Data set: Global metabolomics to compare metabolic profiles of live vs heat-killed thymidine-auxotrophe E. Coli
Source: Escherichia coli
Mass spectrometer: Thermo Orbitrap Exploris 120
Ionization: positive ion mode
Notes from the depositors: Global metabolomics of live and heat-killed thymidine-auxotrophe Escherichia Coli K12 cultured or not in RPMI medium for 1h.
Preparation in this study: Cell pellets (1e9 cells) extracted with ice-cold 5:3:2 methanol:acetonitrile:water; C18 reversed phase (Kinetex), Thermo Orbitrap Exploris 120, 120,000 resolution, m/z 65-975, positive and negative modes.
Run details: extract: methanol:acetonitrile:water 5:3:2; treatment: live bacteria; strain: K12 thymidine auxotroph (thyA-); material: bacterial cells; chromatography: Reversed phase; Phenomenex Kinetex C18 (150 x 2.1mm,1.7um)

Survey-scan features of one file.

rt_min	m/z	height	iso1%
4.03	228.986	5.4e4	-
4.03	159.962	2.8e5	-
4.03	91.028	1.4e5	-
4.03	148.472	1.3e5	-
4.03	127.967	1.1e5	-
4.03	157.976	1.1e5	-
4.03	69.495	9.8e4	-
4.03	132.978	8.5e4	-
4.03	301.888	7.4e4	-
4.03	115.075	7.4e4	-
4.03	143.963	5.5e4	-
4.04	303.884	4.4e5	-
4.04	149.956	3.6e5	-
4.04	99.514	2.1e5	-
4.04	170.981	1.3e5	-
4.04	139.018	1.1e5	-
4.04	214.040	1.0e5	-
4.04	82.022	9.4e4	-
4.04	145.930	7.6e4	-
4.04	275.960	5.4e4	-
4.04	213.185	5.2e4	-
4.04	276.897	9.1e5	-
4.04	236.939	1.5e5	-
4.04	167.982	1.4e5	-
4.04	318.907	1.2e5	-
4.04	128.971	1.0e5	-
4.04	426.798	9.9e4	-
4.04	225.987	8.9e4	-
4.04	117.025	8.6e4	-
4.04	74.060	8.5e4	-
4.04	245.993	7.4e4	-
4.04	316.891	5.9e4	-
4.05	115.964	7.8e5	-
4.05	155.003	3.6e5	-
4.05	120.037	1.9e5	-
4.05	117.935	1.5e5	-
4.05	143.959	1.5e5	-
4.05	72.937	1.3e5	-
4.05	154.986	1.3e5	-
4.05	185.985	1.2e5	-
4.05	371.316	8.8e4	-
4.05	89.003	7.7e4	-
4.05	308.887	7.0e4	-
4.05	99.015	6.2e4	-
4.05	191.968	8.4e4	-
4.05	281.876	6.8e4	-
4.05	221.994	6.1e4	-
4.05	127.972	6.0e4	-
4.06	148.977	8.7e5	-
4.06	204.967	6.2e5	-
4.06	294.863	3.2e5	-
4.06	162.998	1.8e5	-
4.06	108.518	1.8e5	-
4.06	83.038	1.1e5	-
4.06	243.038	9.4e4	-
4.06	166.991	8.9e4	-
4.06	810.972	7.1e4	-
4.06	132.004	7.0e4	-
4.06	293.855	5.9e4	-
4.06	130.967	1.1e6	-
4.06	169.998	1.6e5	-
4.06	175.977	7.5e4	-
4.06	126.987	6.2e4	-
4.06	217.998	4.3e5	-
4.06	408.788	1.2e5	-
4.06	163.984	1.0e5	-
4.06	317.900	7.0e4	-
4.06	283.911	6.8e4	-
4.06	288.919	6.4e4	-
4.06	150.996	4.8e4	-
4.07	217.003	1.3e5	-
4.07	143.959	1.3e5	-
4.07	101.012	1.1e5	-
4.07	480.717	8.6e4	-
4.07	175.492	8.4e4	-
4.07	78.999	8.4e4	-
4.07	91.009	7.4e4	-
4.07	143.040	1.3e5	-
4.07	76.039	1.0e5	-
4.07	158.966	9.5e4	-
4.07	195.102	9.4e4	-
4.07	78.500	8.2e4	-
4.07	305.894	5.2e4	-
4.08	141.983	1.6e5	-
4.08	154.995	1.3e5	-
4.08	278.897	1.1e5	-
4.08	215.439	6.5e4	-
4.08	173.978	5.5e4	-
4.08	172.990	5.3e4	-
4.08	472.804	5.0e4	-
4.08	182.991	1.2e5	-
4.08	119.957	7.6e4	-
4.08	303.904	7.1e4	-
4.08	154.979	5.9e4	-
4.08	153.998	5.8e4	-
4.08	158.974	4.1e4	-
4.09	111.522	1.0e6	-
4.09	97.969	1.6e5	-
4.09	190.993	1.5e5	-
4.09	120.037	1.5e5	-
